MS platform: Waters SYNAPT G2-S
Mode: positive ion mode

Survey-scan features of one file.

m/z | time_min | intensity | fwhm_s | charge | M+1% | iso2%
153.092 | 6.95 | 1.3e3 | 33 | - | - | -
207.175 | 7.01 | 6.4e3 | 38 | - | - | -
189.164 | 7.01 | 6.3e3 | 43 | - | - | -
313.199 | 7.01 | 5.1e3 | 29 | - | - | -
215.180 | 7.01 | 4.0e3 | 29 | - | - | -
223.132 | 7.01 | 4.0e3 | 26 | - | - | -
467.225 | 7.01 | 2.8e3 | 26 | - | - | -
215.144 | 7.01 | 2.2e3 | 67 | - | - | -
125.097 | 7.01 | 2.2e3 | 71 | - | - | -
349.163 | 7.01 | 1.7e3 | 109 | - | - | -
168.139 | 7.01 | 1.5e3 | 29 | - | - | -
497.273 | 7.01 | 1.1e3 | 46 | - | - | -
263.163 | 7.09 | 6.3e3 | 88 | - | - | -
249.147 | 7.09 | 5.2e3 | 71 | - | - | -
511.252 | 7.09 | 4.8e3 | 34 | - | - | -
347.219 | 7.09 | 4.8e3 | 58 | - | - | -
377.230 | 7.09 | 3.1e3 | 29 | - | - | -
231.175 | 7.09 | 2.3e3 | 37 | - | - | -
310.203 | 7.09 | 1.6e3 | 29 | - | - | -
241.142 | 7.09 | 1.5e3 | 21 | - | - | -
299.124 | 7.09 | 1.4e3 | 33 | - | - | -
219.097 | 7.09 | 1.4e3 | 33 | - | - | -
193.159 | 7.15 | 5.9e3 | 12 | - | - | -
355.210 | 7.15 | 4.6e3 | 21 | - | - | -
321.258 | 7.15 | 4.0e3 | 26 | - | - | -
469.241 | 7.15 | 3.3e3 | 55 | - | - | -
481.240 | 7.15 | 1.9e3 | 38 | - | - | -
407.205 | 7.15 | 1.6e3 | 38 | - | - | -
269.191 | 7.15 | 9.5e2 | 24 | - | - | -
145.102 | 7.23 | 5.7e3 | 75 | - | - | -
513.268 | 7.23 | 4.7e3 | 21 | - | - | -
423.198 | 7.23 | 4.6e3 | 29 | - | - | -
107.086 | 7.23 | 3.0e3 | 189 | - | - | -
455.263 | 7.23 | 2.0e3 | 24 | - | - | -
263.126 | 7.23 | 1.7e3 | 21 | - | - | -
469.275 | 7.23 | 1.5e3 | 33 | - | - | -
499.253 | 7.23 | 1.4e3 | 38 | - | - | -
315.215 | 7.29 | 5.7e3 | 17 | - | - | -
287.163 | 7.29 | 5.5e3 | 17 | - | - | -
321.167 | 7.29 | 4.9e3 | 80 | - | - | -
465.208 | 7.29 | 3.8e3 | 21 | - | - | -
509.235 | 7.29 | 3.2e3 | 21 | - | - | -
367.174 | 7.29 | 2.2e3 | 37 | - | - | -
329.194 | 7.29 | 1.6e3 | 41 | - | - | -
495.256 | 7.35 | 2.1e3 | 36 | - | - | -
241.122 | 7.35 | 1.4e3 | 33 | - | - | -
325.141 | 7.35 | 1.1e3 | 38 | - | - | -
253.141 | 7.43 | 5.2e3 | 17 | - | - | -
369.225 | 7.43 | 3.5e3 | 21 | - | - | -
497.235 | 7.43 | 2.9e3 | 21 | - | - | -
483.257 | 7.43 | 1.6e3 | 50 | - | - | -
391.208 | 7.43 | 1.5e3 | 46 | - | - | -
173.096 | 7.43 | 1.2e3 | 58 | - | - | -
405.261 | 7.43 | 9.7e2 | 22 | - | - | -
273.148 | 7.49 | 5.8e3 | 22 | - | - | -
365.194 | 7.49 | 5.6e3 | 25 | - | - | -
349.199 | 7.49 | 5.5e3 | 74 | 1 | 27 | -
233.152 | 7.49 | 4.7e3 | 33 | - | - | -
327.158 | 7.49 | 3.4e3 | 46 | - | - | -
369.165 | 7.49 | 3.1e3 | 29 | - | - | -
453.246 | 7.49 | 2.9e3 | 55 | - | - | -
405.225 | 7.49 | 2.4e3 | 50 | - | - | -
207.101 | 7.49 | 1.3e3 | 65 | - | - | -
425.251 | 7.49 | 1.2e3 | 36 | - | - | -
339.156 | 7.57 | 5.9e3 | 17 | - | - | -
267.194 | 7.57 | 4.8e3 | 51 | - | - | -
449.251 | 7.57 | 4.8e3 | 22 | - | - | -
341.194 | 7.57 | 4.0e3 | 25 | - | - | -
245.152 | 7.57 | 3.9e3 | 33 | - | - | -
359.183 | 7.57 | 3.6e3 | 67 | - | - | -
345.166 | 7.57 | 3.4e3 | 25 | - | - | -
278.248 | 7.57 | 1.5e3 | 25 | - | - | -
439.266 | 7.57 | 1.5e3 | 33 | - | - | -
465.246 | 7.57 | 1.4e3 | 25 | - | - | -
239.145 | 7.57 | 1.3e3 | 21 | - | - | -
266.180 | 7.57 | 1.2e3 | 37 | - | - | -
251.128 | 7.63 | 6.5e3 | 24 | - | - | -
319.189 | 7.63 | 4.8e3 | 79 | 1 | 23 | -
493.240 | 7.63 | 4.1e3 | 29 | - | - | -
292.198 | 7.63 | 2.9e3 | 58 | - | - | -
355.187 | 7.63 | 2.0e3 | 70 | - | - | -
475.230 | 7.63 | 1.5e3 | 67 | - | - | -
264.166 | 7.63 | 1.4e3 | 51 | - | - | -
111.081 | 7.63 | 1.4e3 | 66 | - | - | -
444.368 | 7.63 | 1.2e3 | 21 | - | - | -
348.222 | 7.63 | 1.1e3 | 29 | - | - | -
305.173 | 7.72 | 5.3e3 | 70 | - | - | -
323.147 | 7.72 | 5.3e3 | 17 | - | - | -
275.125 | 7.72 | 5.2e3 | 24 | - | - | -
303.194 | 7.72 | 4.7e3 | 53 | - | - | -
335.183 | 7.72 | 4.4e3 | 29 | - | - | -
467.261 | 7.72 | 2.9e3 | 37 | - | - | -
505.204 | 7.72 | 2.4e3 | 21 | - | - | -
172.122 | 7.72 | 2.3e3 | 21 | - | - | -
334.236 | 7.72 | 2.2e3 | 29 | - | - | -
183.138 | 7.72 | 2.1e3 | 33 | - | - | -
537.265 | 7.72 | 1.7e3 | 24 | - | - | -
427.269 | 7.72 | 1.5e3 | 37 | - | - | -
165.128 | 7.72 | 1.4e3 | 116 | - | - | -
262.253 | 7.72 | 1.2e3 | 24 | - | - | -
173.079 | 7.72 | 1.1e3 | 99 | - | - | -
257.115 | 7.78 | 6.5e3 | 25 | - | - | -
235.133 | 7.78 | 4.6e3 | 12 | - | - | -
313.236 | 7.78 | 3.7e3 | 17 | - | - | -
297.146 | 7.78 | 3.0e3 | 12 | - | - | -
167.143 | 7.78 | 3.0e3 | 70 | - | - | -
497.343 | 7.78 | 2.9e3 | 67 | - | - | -
163.076 | 7.78 | 1.4e3 | 24 | - | - | -
183.175 | 7.78 | 1.3e3 | 29 | - | - | -
267.158 | 7.83 | 5.0e3 | 16 | - | - | -
247.168 | 7.83 | 4.6e3 | 37 | - | - | -
237.185 | 7.83 | 4.4e3 | 41 | - | - | -
457.219 | 7.83 | 3.5e3 | 58 | - | - | -
197.154 | 7.83 | 3.0e3 | 37 | - | - | -
359.219 | 7.83 | 2.5e3 | 53 | - | - | -
399.304 | 7.83 | 2.2e3 | 33 | - | - | -
353.173 | 7.83 | 2.0e3 | 21 | - | - | -
309.146 | 7.83 | 1.9e3 | 58 | - | - | -
284.295 | 7.83 | 1.6e3 | 37 | - | - | -
151.148 | 7.83 | 1.5e3 | 62 | - | - | -
279.136 | 7.83 | 1.2e3 | 16 | - | - | -
385.238 | 7.83 | 1.1e3 | 34 | - | - | -
267.137 | 7.83 | 1.1e3 | 33 | - | - | -
455.297 | 7.83 | 1.0e3 | 17 | - | - | -
185.133 | 7.83 | 9.0e2 | 25 | - | - | -
265.178 | 7.92 | 5.7e3 | 87 | - | - | -
235.206 | 7.92 | 5.6e3 | 17 | - | - | -
281.210 | 7.92 | 4.5e3 | 54 | - | - | -
149.133 | 7.92 | 3.8e3 | 170 | - | - | -
121.029 | 7.92 | 3.6e3 | 29 | - | - | -
437.252 | 7.92 | 2.7e3 | 21 | - | - | -
463.267 | 7.92 | 2.7e3 | 29 | - | - | -
419.241 | 7.92 | 2.3e3 | 132 | - | - | -
335.306 | 7.92 | 1.4e3 | 29 | - | - | -
397.257 | 7.92 | 1.3e3 | 53 | - | - | -
269.153 | 7.92 | 1.3e3 | 58 | - | - | -
265.120 | 7.92 | 1.1e3 | 24 | - | - | -
389.230 | 7.98 | 5.5e3 | 17 | - | - | -
297.205 | 7.98 | 3.9e3 | 37 | - | - | -
455.204 | 7.98 | 2.8e3 | 37 | - | - | -
111.117 | 7.98 | 2.4e3 | 53 | - | - | -
294.212 | 7.98 | 2.3e3 | 53 | - | - | -
369.262 | 7.98 | 1.5e3 | 41 | - | - | -
323.162 | 8.06 | 6.0e3 | 17 | - | - | -
325.199 | 8.06 | 5.5e3 | 22 | - | - | -
367.188 | 8.06 | 4.5e3 | 45 | - | - | -
411.235 | 8.06 | 4.2e3 | 29 | - | - | -
521.271 | 8.06 | 2.2e3 | 24 | - | - | -
349.177 | 8.06 | 2.1e3 | 37 | - | - | -
189.128 | 8.06 | 1.9e3 | 46 | - | - | -
293.151 | 8.12 | 4.9e3 | 17 | - | - | -
271.168 | 8.12 | 4.6e3 | 37 | - | - | -
473.215 | 8.12 | 3.4e3 | 37 | - | - | -
253.180 | 8.12 | 3.2e3 | 34 | - | - | -
451.265 | 8.12 | 2.8e3 | 29 | - | - | -
411.272 | 8.12 | 2.5e3 | 37 | - | - | -
278.219 | 8.12 | 1.9e3 | 42 | - | - | -
255.175 | 8.12 | 1.8e3 | 50 | - | - | -
201.128 | 8.12 | 1.5e3 | 58 | - | - | -
253.159 | 8.12 | 1.2e3 | 37 | - | - | -
251.200 | 8.20 | 4.1e3 | 50 | - | - | -
257.153 | 8.20 | 3.8e3 | 45 | - | - | -
322.243 | 8.20 | 3.4e3 | 58 | - | - | -
307.167 | 8.20 | 2.4e3 | 33 | - | - | -
140.993 | 8.20 | 1.2e3 | 29 | - | - | -
282.251 | 8.20 | 1.1e3 | 29 | - | - | -
436.280 | 8.20 | 9.7e2 | 37 | - | - | -
215.180 | 8.20 | 9.0e2 | 62 | - | - | -
295.188 | 8.26 | 5.8e3 | 21 | - | - | -
339.214 | 8.26 | 5.6e3 | 20 | - | - | -
261.183 | 8.26 | 5.5e3 | 46 | - | - | -
323.256 | 8.26 | 5.3e3 | 62 | 1 | 26 | -
364.247 | 8.26 | 3.5e3 | 33 | - | - | -
165.164 | 8.26 | 2.9e3 | 74 | - | - | -
320.257 | 8.26 | 2.8e3 | 53 | - | - | -
341.209 | 8.26 | 2.4e3 | 91 | - | - | -
383.219 | 8.26 | 2.2e3 | 20 | - | - | -
357.203 | 8.26 | 2.1e3 | 50 | - | - | -
245.190 | 8.26 | 1.6e3 | 91 | - | - | -
297.184 | 8.26 | 1.5e3 | 29 | - | - | -
141.091 | 8.26 | 1.5e3 | 34 | - | - | -
427.209 | 8.26 | 1.4e3 | 38 | - | - | -
308.226 | 8.26 | 1.2e3 | 42 | - | - | -
583.322 | 8.26 | 1.2e3 | 37 | - | - | -
100.511 | 8.26 | 1.1e3 | 87 | - | - | -
419.277 | 8.26 | 1.1e3 | 37 | - | - | -
437.289 | 8.26 | 1.0e3 | 36 | - | - | -
193.123 | 8.32 | 6.3e3 | 21 | - | - | -
269.190 | 8.32 | 5.1e3 | 12 | - | - | -
226.217 | 8.32 | 5.0e3 | 38 | - | - | -
289.215 | 8.32 | 5.0e3 | 58 | - | - | -
371.241 | 8.32 | 4.9e3 | 29 | - | - | -
325.177 | 8.32 | 4.8e3 | 37 | - | - | -
320.228 | 8.32 | 4.7e3 | 79 | - | - | -
325.236 | 8.32 | 4.1e3 | 25 | - | - | -
259.206 | 8.32 | 3.7e3 | 24 | - | - | -
271.206 | 8.32 | 2.8e3 | 45 | - | - | -
197.190 | 8.32 | 2.7e3 | 17 | - | - | -
241.195 | 8.32 | 2.6e3 | 21 | - | - | -
285.147 | 8.32 | 1.8e3 | 66 | - | - | -
